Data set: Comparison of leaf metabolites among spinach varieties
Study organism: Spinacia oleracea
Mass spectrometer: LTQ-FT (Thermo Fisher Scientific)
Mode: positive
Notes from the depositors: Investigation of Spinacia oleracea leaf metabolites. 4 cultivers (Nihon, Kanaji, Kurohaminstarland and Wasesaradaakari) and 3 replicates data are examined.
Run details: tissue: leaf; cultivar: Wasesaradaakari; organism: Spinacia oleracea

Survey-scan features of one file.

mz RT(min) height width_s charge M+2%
126.543 36.64 1.2e5 12 - -
126.542 36.64 6.4e4 11 - -
677.373 36.70 1.1e5 10 1 -
694.400 36.70 9.2e4 8 1 -
253.086 36.72 1.1e6 8 1 -
378.035 36.89 2.0e5 34 - -
235.180 36.89 1.6e5 29 1 -
235.181 37.05 1.5e5 15 - -
599.409 37.22 1.8e5 13 1 8
378.035 37.36 2.0e5 20 - -
380.032 37.36 6.5e4 50 - -
476.277 37.45 5.3e4 10 1 -
376.038 37.47 2.7e5 77 - -
378.035 37.47 2.2e5 17 1 -
615.404 37.50 5.5e4 15 1 -
253.086 37.50 4.8e4 7 - -
518.324 37.67 1.8e5 10 1 -
378.035 37.73 1.8e5 7 - -
376.038 37.79 2.3e5 11 - -
380.032 38.12 6.5e4 67 - -
376.038 38.14 2.6e5 16 1 77
518.324 38.32 1.7e5 12 1 -
376.038 38.40 2.6e5 35 - -
235.181 38.53 1.3e5 20 - -
378.035 38.78 2.1e5 24 - -
621.270 38.94 7.0e4 176 - -
478.292 39.13 7.4e4 11 1 -
540.946 39.25 5.9e4 770 - -
378.035 39.45 2.2e5 52 - -
757.557 39.45 2.0e5 299 - -
380.032 39.45 6.7e4 67 1 -
1102.819 39.45 5.8e4 10 - -
478.292 39.80 7.0e4 12 1 -
599.409 39.83 3.3e5 12 1 9
756.553 40.10 4.7e5 299 - -
520.340 40.24 1.8e5 11 1 -
380.032 40.24 7.0e4 43 - -
432.238 40.27 3.2e5 10 1 -
415.211 40.27 2.5e5 10 1 -
235.180 40.27 1.8e5 84 1 -
846.443 40.27 8.1e4 8 1 -
790.243 40.27 7.1e4 13 1 92
1023.486 40.27 4.9e4 11 1 29
446.254 40.29 5.8e4 10 1 -
515.321 40.46 5.0e4 10 - -
540.612 40.49 7.5e4 817 - -
532.348 40.49 7.2e4 10 1 -
338.342 40.55 6.3e4 22 - -
758.560 40.60 5.5e4 280 - -
599.409 40.60 4.9e4 12 1 -
338.342 40.83 7.3e4 19 - -
378.035 40.99 2.4e5 86 1 31
520.340 40.99 2.1e5 10 1 -
235.181 40.99 1.9e5 8 - -
532.348 41.07 1.2e5 11 1 -
515.321 41.10 1.3e5 11 1 -
338.342 41.13 9.3e4 18 - -
781.543 41.13 7.7e4 20 - -
380.032 41.46 6.8e4 36 - -
583.414 41.51 1.9e6 14 1 7
338.342 41.51 1.1e5 24 - -
291.708 41.51 5.4e4 14 2 -
780.539 41.58 2.4e5 46 1 -
235.180 41.73 1.6e5 19 - -
454.293 41.78 8.1e4 12 1 -
235.180 42.01 1.8e5 18 - -
380.032 42.01 7.5e4 26 - -
390.278 42.01 5.4e4 52 - -
781.544 42.11 1.1e5 24 - -
778.524 42.11 9.3e4 27 - -
714.507 42.26 6.1e4 136 - -
235.180 42.33 2.1e5 63 1 -
338.342 42.33 1.0e5 31 - -
380.032 42.33 8.2e4 12 - -
780.540 42.58 3.0e5 13 - -
778.539 43.10 1.8e6 114 1 -
781.559 43.10 1.3e6 185 - -
378.035 43.10 3.2e5 241 1 2
389.271 43.10 5.3e4 66 2 -
781.544 43.20 1.3e5 43 - -
779.509 43.20 7.8e4 128 - -
779.527 43.20 7.6e4 21 - -
614.487 43.23 1.6e5 98 1 -
937.591 43.25 2.2e5 97 - -
780.554 43.35 3.1e6 164 - -
782.562 43.35 3.1e5 179 1 -
775.537 43.35 2.2e5 97 - -
390.278 43.35 9.0e4 64 - -
613.483 43.38 4.8e5 100 - -
778.506 43.38 1.7e5 123 - -
377.042 43.38 6.7e4 359 - -
780.571 43.40 1.7e5 210 1 -
1118.724 43.40 7.6e4 279 - -
956.624 43.40 7.0e4 95 - -
390.268 43.40 5.6e4 184 - -
776.541 43.43 1.1e5 92 1 -
954.595 43.43 5.1e4 21 - -
390.272 43.43 4.6e4 188 - -
938.594 43.48 1.2e5 95 - -
780.586 43.48 6.6e4 187 - -
